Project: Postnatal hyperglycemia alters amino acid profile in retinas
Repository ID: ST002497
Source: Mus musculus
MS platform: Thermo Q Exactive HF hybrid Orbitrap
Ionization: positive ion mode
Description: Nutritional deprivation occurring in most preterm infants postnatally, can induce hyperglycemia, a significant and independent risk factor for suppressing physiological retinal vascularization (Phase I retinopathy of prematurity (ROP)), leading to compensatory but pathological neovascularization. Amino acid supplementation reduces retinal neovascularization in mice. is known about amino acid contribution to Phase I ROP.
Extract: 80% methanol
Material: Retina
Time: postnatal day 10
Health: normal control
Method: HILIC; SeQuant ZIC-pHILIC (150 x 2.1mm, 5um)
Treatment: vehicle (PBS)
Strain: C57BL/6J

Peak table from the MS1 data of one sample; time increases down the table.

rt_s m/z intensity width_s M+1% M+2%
783 358.8758 3.6e4 20 - -
783 122.0637 3.2e4 20 - -
785 198.0760 4.9e4 16 - -
785 193.9879 3.6e4 36 - -
785 152.0706 3.4e4 15 - -
785 157.0108 3.1e4 12 - -
786 176.9615 2.0e5 46 - -
786 279.6858 1.1e5 23 - -
786 278.9095 7.1e4 21 - -
786 380.1122 5.5e4 15 - -
786 338.9018 3.6e4 19 - -
786 283.9669 3.2e4 26 - -
787 233.1131 3.3e5 12 8 -
789 257.0894 5.8e4 17 - -
790 348.1399 6.4e4 13 - -
790 329.1565 5.3e4 15 - -
790 316.0248 3.9e4 15 - -
790 280.1876 3.5e4 21 - -
790 380.8579 3.2e4 20 - -
791 469.0498 6.4e4 12 - -
791 273.0367 5.9e4 18 - -
793 947.9647 9.0e4 27 - -
793 240.9247 6.4e4 24 - -
793 198.9433 5.2e4 24 - -
793 313.0292 4.3e4 15 - -
793 346.0409 4.3e4 12 - -
794 948.2151 1.6e5 31 75 -
794 508.0033 1.0e5 22 11 -
794 389.1318 6.9e4 15 - -
794 262.9066 3.2e4 20 - -
794 778.3863 3.1e4 27 - -
795 303.0473 1.6e5 16 9 -
795 758.9730 6.3e4 30 - -
795 343.0399 6.3e4 16 - -
795 759.1742 4.8e4 23 - -
795 758.5723 3.0e4 27 - -
797 205.0818 1.9e5 15 7 -
797 316.0789 7.3e4 14 - -
798 218.1246 3.2e4 14 - -
801 276.1552 2.5e5 16 11 -
801 948.4653 1.6e5 34 12 -
801 522.2031 8.0e4 30 22 -
801 758.7733 6.1e4 28 - -
801 321.0579 5.7e4 14 - -
801 527.1587 3.5e4 20 - -
802 589.0447 2.6e5 14 18 4
802 665.0399 8.2e4 15 14 -
802 948.9661 7.3e4 41 - -
802 777.8854 6.3e4 20 - -
802 212.1503 5.6e4 22 - -
802 184.1180 5.4e4 22 - -
802 611.0269 5.4e4 15 - -
802 567.0626 4.0e4 14 - -
802 708.0818 3.9e4 15 - -
804 262.0504 1.4e5 41 - -
804 359.0847 1.1e5 12 - -
804 484.1167 9.7e4 18 - -
804 777.6339 5.0e4 23 96 -
804 190.1185 4.7e4 12 - -
804 687.0218 4.1e4 15 - -
804 97.0290 3.2e4 16 - -
808 233.1494 1.7e5 12 10 -
808 562.1553 9.6e4 14 - -
808 274.0141 9.4e4 12 - -
808 219.1337 6.7e4 12 - -
808 426.9914 4.0e4 19 - -
809 176.0376 1.1e5 11 - -
810 366.0964 1.4e5 11 11 -
810 383.1158 1.1e5 18 16 -
810 304.1613 1.0e5 16 11 -
810 319.1133 9.2e4 14 12 -
810 184.1188 4.6e4 19 - -
810 323.0112 4.2e4 22 - -
810 572.7678 3.4e4 14 34 -
812 105.0428 6.8e4 30 - -
812 705.9398 6.1e4 43 - -
812 262.1395 4.8e4 15 - -
812 341.0953 4.2e4 11 - -
812 245.0563 4.0e4 15 - -
813 291.1189 1.9e5 12 12 -
813 212.0399 4.8e4 26 - -
816 152.0567 3.1e5 15 6 -
816 618.1995 1.4e5 36 - -
816 442.0426 3.9e4 14 - -
816 213.0480 3.9e4 14 - -
816 462.0421 3.8e4 12 - -
816 505.0843 3.5e4 14 - -
817 212.1515 4.9e4 36 - -
817 727.1237 4.8e4 11 - -
817 365.0620 3.2e4 15 - -
819 386.0469 3.7e5 13 9 -
819 538.0837 3.8e4 15 - -
819 506.0062 3.4e4 14 - -
820 618.0742 1.5e5 39 - -
820 618.3250 8.3e4 32 - -
820 706.5122 4.0e4 29 - -
820 705.7970 3.6e4 18 - -
822 142.9481 2.8e5 17 - -
822 706.3695 6.0e4 32 - -
822 262.9066 4.4e4 17 - -
822 313.1113 3.8e4 13 - -
823 290.1454 4.6e4 17 - -
824 372.5446 2.3e5 14 - -
824 617.8239 1.4e5 32 - -
824 744.0834 1.3e5 13 31 -
824 261.0368 1.1e5 17 - -
824 278.0633 7.6e4 17 - -
824 618.4494 5.6e4 16 - -
824 373.0463 4.4e4 14 - -
826 617.9489 1.8e5 40 - -
826 277.0203 1.0e5 6 - -
826 706.2267 8.6e4 40 - -
826 277.1884 6.5e4 6 - -
826 283.0185 4.8e4 16 - -
826 488.1641 3.8e4 17 - -
829 706.0837 9.2e4 37 - -
829 123.0556 8.5e4 33 - -
829 304.0247 7.3e4 15 - -
829 349.0615 4.9e4 15 - -
829 447.0387 4.5e4 17 - -
830 84.0451 3.8e5 17 5 -
830 287.0870 2.1e5 13 10 -
830 278.1009 9.5e4 10 - -
830 375.1144 6.5e4 17 - -
830 241.0817 4.4e4 13 - -
830 269.0771 4.0e4 11 - -
830 158.0447 3.2e4 14 - -
832 408.1612 1.7e5 18 24 -
832 343.0536 1.6e5 17 15 8
832 322.1244 8.4e4 11 - -
832 603.1765 7.2e4 11 33 -
832 306.0955 6.7e4 14 - -
832 617.6980 6.2e4 31 - -
832 475.2037 5.7e4 15 - -
832 321.0666 5.1e4 17 - -
832 320.1084 5.0e4 18 - -
832 823.7623 4.6e4 7 - -
832 212.1496 4.6e4 25 - -
832 609.1890 3.7e4 11 - -
832 446.1170 3.6e4 15 - -
833 260.0763 1.3e5 14 10 -
833 278.1001 9.7e4 17 - -
833 553.1994 4.6e4 10 - -
833 88.0400 3.6e4 15 - -
833 259.0926 3.0e4 13 - -
834 277.0185 1.8e5 17 12 -
834 277.1883 1.0e5 9 19 -
834 214.0709 6.9e4 14 - -
834 305.1967 3.4e4 7 - -
836 431.1023 3.5e5 15 10 10
836 263.0872 1.8e5 22 10 -
836 538.1680 1.3e5 19 19 -
836 404.0254 1.2e5 15 - -
836 471.0853 9.6e4 14 - -
836 488.1909 7.4e4 17 17 -
836 298.0525 5.2e4 14 - -
836 352.1170 5.2e4 17 - -
836 187.0000 3.8e4 26 - -
836 419.0436 3.5e4 18 - -
836 731.1867 3.5e4 12 - -
838 234.0768 2.2e5 70 9 -
838 334.0353 1.6e5 15 10 -
838 157.0800 9.6e4 25 - -
838 471.0592 6.4e4 13 - -
838 453.0844 5.4e4 16 - -
839 356.0172 3.3e4 15 - -
841 347.1670 7.3e4 16 13 -
841 370.0735 4.6e4 15 - -
842 243.0738 1.6e5 37 - -
842 104.1260 1.1e5 7 - -
845 104.0880 2.5e5 8 - -
845 291.0819 1.6e5 14 - -
846 313.0638 1.3e5 12 14 -
846 336.1397 6.6e4 12 - -
849 142.9480 4.2e5 21 - -
849 537.0989 7.0e4 15 48 -
849 462.1941 6.1e4 14 - -
849 265.0557 4.8e4 27 - -
849 271.0533 3.4e4 15 - -
850 249.0714 1.0e5 12 - -
850 240.9246 7.1e4 23 - -
850 205.1180 6.8e4 14 - -
850 233.9146 4.0e4 38 - -
850 308.1083 3.0e4 18 - -
852 709.7922 3.2e5 25 8 -
852 164.9299 1.2e5 25 - -
852 262.9065 1.1e5 19 - -
852 290.0979 8.8e4 18 - -
852 710.5078 8.8e4 34 - -
852 104.1454 8.7e4 7 - -
852 319.1609 7.5e4 21 - -
852 114.1281 6.0e4 29 - -
852 300.8914 4.4e4 21 - -
853 621.5700 2.3e5 23 - -
853 283.0186 7.6e4 14 - -
853 192.0499 4.8e4 15 - -
853 183.9744 3.7e4 26 - -
854 621.3193 2.5e5 23 - -
854 621.1942 2.1e5 19 86 -
854 710.3652 1.9e5 23 - -
